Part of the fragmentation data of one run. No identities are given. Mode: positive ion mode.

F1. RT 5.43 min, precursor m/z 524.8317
strong (>30%): 133.0859 177.1118 221.1366 199.1246 265.1666
medium (5-30%): 124.0799 146.0924 243.1498 102.0667 270.8387

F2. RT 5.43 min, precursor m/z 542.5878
strong (>30%): 133.0855 177.1117 221.1376 124.0794 102.0671 535.8387 199.1247
medium (5-30%): 243.1503 265.1638 155.0973

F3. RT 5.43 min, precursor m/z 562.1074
strong (>30%): 133.0859 177.1117 557.8509 553.5953 557.6006 102.0669 221.1378 558.1016 553.3431 124.0802

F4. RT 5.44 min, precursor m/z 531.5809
strong (>30%): 133.0855 177.1113 221.1380 124.0801 102.0665 199.1247 243.1516 265.1628
medium (5-30%): 146.0928 520.3248

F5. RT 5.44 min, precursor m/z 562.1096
strong (>30%): 133.0863 177.1125 102.0677 124.0803 557.8528 557.6010 221.1380
medium (5-30%): 558.1033 553.5952 553.3444

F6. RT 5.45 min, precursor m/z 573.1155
strong (>30%): 133.0859 568.8585 177.1122 568.6079 569.1073 124.0801 564.6002 102.0671 564.3509 221.1375

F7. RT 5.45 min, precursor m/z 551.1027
strong (>30%): 133.0864 177.1121 102.0676 124.0805
medium (5-30%): 221.1382 546.8459 265.1634 542.8375 243.1503 542.3370

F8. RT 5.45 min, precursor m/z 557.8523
strong (>30%): 133.0855 177.1114 221.1376 124.0800 102.0670 243.1512
medium (5-30%): 265.1650 199.1247 295.6899 553.3447

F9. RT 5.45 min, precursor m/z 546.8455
strong (>30%): 177.1113 133.0857 221.1371 243.1523 265.1637 124.0797 155.0997 102.0662
medium (5-30%): 199.1246 146.0916

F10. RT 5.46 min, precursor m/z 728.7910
strong (>30%): 728.7924 133.0856
medium (5-30%): 177.1114 723.1161 722.7821 124.0802 723.4515 155.0981 221.1394 102.0672

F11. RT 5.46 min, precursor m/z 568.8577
strong (>30%): 133.0855 177.1117 221.1381 124.0792 102.0669 199.1251 265.1653 243.1514
medium (5-30%): 155.0983 564.3521

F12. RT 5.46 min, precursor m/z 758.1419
strong (>30%): 758.1447 133.0857
medium (5-30%): 177.1117 155.0979 752.4653 752.1321 752.8029 102.0669 124.0803 146.0924

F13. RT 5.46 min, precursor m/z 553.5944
strong (>30%): 133.0858 177.1123 221.1376 199.1244 243.1514 124.0792 102.0663
medium (5-30%): 546.5944 265.1651 542.3353

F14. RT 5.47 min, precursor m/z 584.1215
strong (>30%): 133.0859 579.8638 177.1118 579.6142 102.0670 124.0803 580.1150 584.1205
medium (5-30%): 221.1373 580.3648

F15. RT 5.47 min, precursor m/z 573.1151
strong (>30%): 133.0853 177.1117 568.8559 102.0669 568.6049 569.1064 564.5986 221.1374
medium (5-30%): 564.3488 124.0797

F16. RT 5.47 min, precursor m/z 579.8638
strong (>30%): 133.0857 177.1113 221.1378 102.0663 575.3552
medium (5-30%): 124.0798 579.8632 243.1494 265.1629 146.0924

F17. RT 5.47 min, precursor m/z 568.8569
strong (>30%): 133.0851 177.1114 221.1371 124.0796 243.1495 155.0980 102.0667
medium (5-30%): 199.1236 568.8596 295.6888

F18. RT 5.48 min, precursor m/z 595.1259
strong (>30%): 133.0856 590.8705 590.6188 591.1199 177.1113 595.1262 102.0673 586.6121 591.3707
medium (5-30%): 124.0797

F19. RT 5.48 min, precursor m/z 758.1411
strong (>30%): 758.1414 133.0850 177.1111
medium (5-30%): 752.4600 102.0662 155.0966 752.1273 124.0798 221.1363 752.7922

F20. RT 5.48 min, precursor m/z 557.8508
strong (>30%): 177.1111 133.0860 221.1371 102.0660 124.0797 265.1615 243.1510
medium (5-30%): 155.0977 553.3391 270.8387

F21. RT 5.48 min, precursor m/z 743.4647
strong (>30%): 743.4656 133.0852
medium (5-30%): 177.1118 102.0665 737.7859 124.0795 146.0931 737.4565 155.0987 221.1366

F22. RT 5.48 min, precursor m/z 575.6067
strong (>30%): 133.0855 177.1110 221.1374 124.0793 568.6051 102.0665 568.8560
medium (5-30%): 199.1246 564.3504 569.1071

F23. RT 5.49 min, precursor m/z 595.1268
strong (>30%): 133.0858 590.8694 177.1111 590.6171 102.0670 591.1183 124.0801 595.1247
medium (5-30%): 221.1370 591.3685

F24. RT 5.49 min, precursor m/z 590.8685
strong (>30%): 133.0852 177.1108 221.1363 590.8693 102.0661
medium (5-30%): 124.0788 199.1227 155.0972 243.1493 586.3596

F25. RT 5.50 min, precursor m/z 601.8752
strong (>30%): 133.0855 177.1107 102.0665 124.0796 601.8741
medium (5-30%): 221.1360 146.0924 243.1496 155.0973 265.1642

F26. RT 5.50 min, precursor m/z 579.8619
strong (>30%): 133.0845 177.1102 221.1362 102.0663 265.1609 124.0800 575.3546
medium (5-30%): 243.1488 199.1236 155.0986

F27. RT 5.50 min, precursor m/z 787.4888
strong (>30%): 787.4897 133.0850 177.1105
medium (5-30%): 124.0796 781.8154 155.0970 146.0909 102.0665 781.4827 221.1351

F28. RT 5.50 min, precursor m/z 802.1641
strong (>30%): 802.1649 133.0848 177.1111
medium (5-30%): 124.0787 155.0967 221.1373 146.0925 102.0660 199.1232 796.4840

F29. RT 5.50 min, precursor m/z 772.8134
strong (>30%): 772.8118 133.0848
medium (5-30%): 177.1094 155.0982 124.0787 766.8007 221.1362 767.4734 146.0932 102.0674

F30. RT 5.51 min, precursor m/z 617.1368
strong (>30%): 133.0854 612.8810 617.1381 613.1324 612.6304 177.1111 124.0794 613.3820 102.0663
medium (5-30%): 608.6242

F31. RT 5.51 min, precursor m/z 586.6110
strong (>30%): 133.0850 177.1116 102.0662 579.6101 221.1367 579.8611
medium (5-30%): 155.0973 124.0791 580.1100 580.3618

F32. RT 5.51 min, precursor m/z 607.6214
strong (>30%): 133.0853 601.8750 601.6234 177.1110 602.1249 605.8800 602.3752 102.0666
medium (5-30%): 124.0793 221.1366

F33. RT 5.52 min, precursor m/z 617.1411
strong (>30%): 133.0860 612.8843 617.1406 613.1335 177.1119 612.6330 102.0672 124.0799 613.3846
medium (5-30%): 608.6276

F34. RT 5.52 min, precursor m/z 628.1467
strong (>30%): 623.8901 628.1475 133.0858 624.1407 623.6396 177.1116 624.3900 124.0802
medium (5-30%): 102.0667 619.6334

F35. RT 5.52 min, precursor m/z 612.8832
strong (>30%): 133.0852 177.1108 612.8822 102.0668 124.0794
medium (5-30%): 221.1369 608.3762 155.0978 243.1503 146.0919

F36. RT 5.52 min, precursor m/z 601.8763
strong (>30%): 133.0848 177.1107 601.8756 221.1376 124.0794
medium (5-30%): 146.0933 102.0665 155.0984 300.1906 265.1634

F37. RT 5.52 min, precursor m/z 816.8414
strong (>30%): 816.8436 133.0852 177.1111
medium (5-30%): 221.1377 155.0976 146.0941 124.0797 102.0668 811.1630 199.1234

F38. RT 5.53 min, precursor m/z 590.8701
strong (>30%): 133.0854 177.1111 221.1367 124.0796 265.1629 102.0665 243.1508 199.1249 590.8676
medium (5-30%): 586.3618

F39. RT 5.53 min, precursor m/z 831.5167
strong (>30%): 831.5172 133.0856 177.1109
medium (5-30%): 155.0973 146.0930 221.1360 124.0796 199.1240 102.0667 825.8372

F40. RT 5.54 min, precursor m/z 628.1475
strong (>30%): 133.0860 628.1463 623.8907 177.1113 623.6393 624.1403 124.0801 102.0672
medium (5-30%): 624.3912 619.6317

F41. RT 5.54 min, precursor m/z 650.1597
strong (>30%): 650.1605 133.0858 645.9031 646.1537 645.6522 177.1115
medium (5-30%): 124.0798 102.0669 646.4041 155.0977

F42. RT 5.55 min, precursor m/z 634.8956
strong (>30%): 133.0852 634.8943 177.1119 124.0799 102.0664
medium (5-30%): 221.1374 155.0974 146.0925 630.6398 243.1498

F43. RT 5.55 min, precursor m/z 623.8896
strong (>30%): 133.0853 177.1112 623.8878 124.0796 221.1368 102.0665
medium (5-30%): 265.1616 155.0974 146.0927 619.3809

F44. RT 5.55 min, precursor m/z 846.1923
strong (>30%): 846.1930 133.0851 177.1110
medium (5-30%): 124.0788 199.1240 102.0673 146.0929 221.1361 155.0979 168.1036

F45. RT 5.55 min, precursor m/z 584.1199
strong (>30%): 133.0853 177.1113 221.1350 102.0670 124.0794 579.8638 146.0914 584.1219
medium (5-30%): 243.1512 580.1136

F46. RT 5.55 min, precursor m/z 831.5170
strong (>30%): 831.5188 133.0851 177.1108 221.1375 124.0788
medium (5-30%): 146.0918 102.0661 155.0977 168.1032 199.1222

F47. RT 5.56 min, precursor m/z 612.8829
strong (>30%): 133.0849 177.1105 221.1372 612.8819 124.0803
medium (5-30%): 608.3750 102.0660 155.0978 314.8667 608.6237

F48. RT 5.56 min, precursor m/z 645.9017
strong (>30%): 133.0854 645.9022 177.1114 124.0798
medium (5-30%): 102.0666 221.1373 146.0930 155.0979 641.6448 641.3945

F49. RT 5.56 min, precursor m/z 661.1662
strong (>30%): 661.1660 133.0861 656.9082 657.1592 177.1118 656.6580 102.0670
medium (5-30%): 124.0801 657.4099 155.0980

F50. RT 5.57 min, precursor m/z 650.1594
strong (>30%): 650.1584 133.0854 645.9023 646.1518 177.1113 645.6502 124.0791
medium (5-30%): 646.4034 102.0666 155.0976

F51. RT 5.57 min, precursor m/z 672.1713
strong (>30%): 672.1724 133.0854 667.9146 668.1652 177.1113 667.6639
medium (5-30%): 124.0795 102.0663 668.4140 155.0978

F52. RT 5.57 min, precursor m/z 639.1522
strong (>30%): 639.1521 133.0854 634.8947 635.1454 177.1109 634.6438 124.0797 102.0664 635.3954
medium (5-30%): 146.0913

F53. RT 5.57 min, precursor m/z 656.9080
strong (>30%): 133.0851 656.9073 177.1105 124.0792 102.0663 221.1366
medium (5-30%): 155.0968 146.0919 652.6514 652.3988

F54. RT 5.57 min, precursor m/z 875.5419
strong (>30%): 875.5419 133.0851 177.1111
medium (5-30%): 124.0792 221.1379 199.1220 146.0915 155.0977 178.1124 102.0659

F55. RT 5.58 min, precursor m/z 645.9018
strong (>30%): 133.0845 177.1110 645.9016 221.1368 102.0671 124.0791
medium (5-30%): 146.0923 155.0974 243.1496 199.1241

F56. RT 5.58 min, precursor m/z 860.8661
strong (>30%): 860.8684 133.0849 177.1107 155.0967
medium (5-30%): 221.1381 102.0665 124.0799 199.1232 146.0902 168.1061

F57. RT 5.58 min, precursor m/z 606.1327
strong (>30%): 133.0849 601.8732 177.1106 602.1292 606.1297 221.1350 124.0796
medium (5-30%): 601.6234 602.3759 102.0662

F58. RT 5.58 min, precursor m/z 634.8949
strong (>30%): 133.0848 177.1109 634.8927 102.0665 124.0792
medium (5-30%): 221.1354 155.0973 146.0932 630.6375 265.1660

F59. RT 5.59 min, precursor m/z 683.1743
strong (>30%): 683.1746 133.0850 678.9160 177.1103
medium (5-30%): 679.1675 678.6661 124.0795 102.0660 679.4174 155.0966

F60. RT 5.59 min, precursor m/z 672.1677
strong (>30%): 672.1679 133.0846 667.9112 177.1102 668.1608 667.6586
medium (5-30%): 124.0792 102.0660 668.4100 146.0915

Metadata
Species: Homo sapiens
Mass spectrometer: maXis
Study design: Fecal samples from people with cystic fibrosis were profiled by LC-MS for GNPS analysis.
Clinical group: cystic fibrosis
Material: feces
Study: CF Fecal study
Accession: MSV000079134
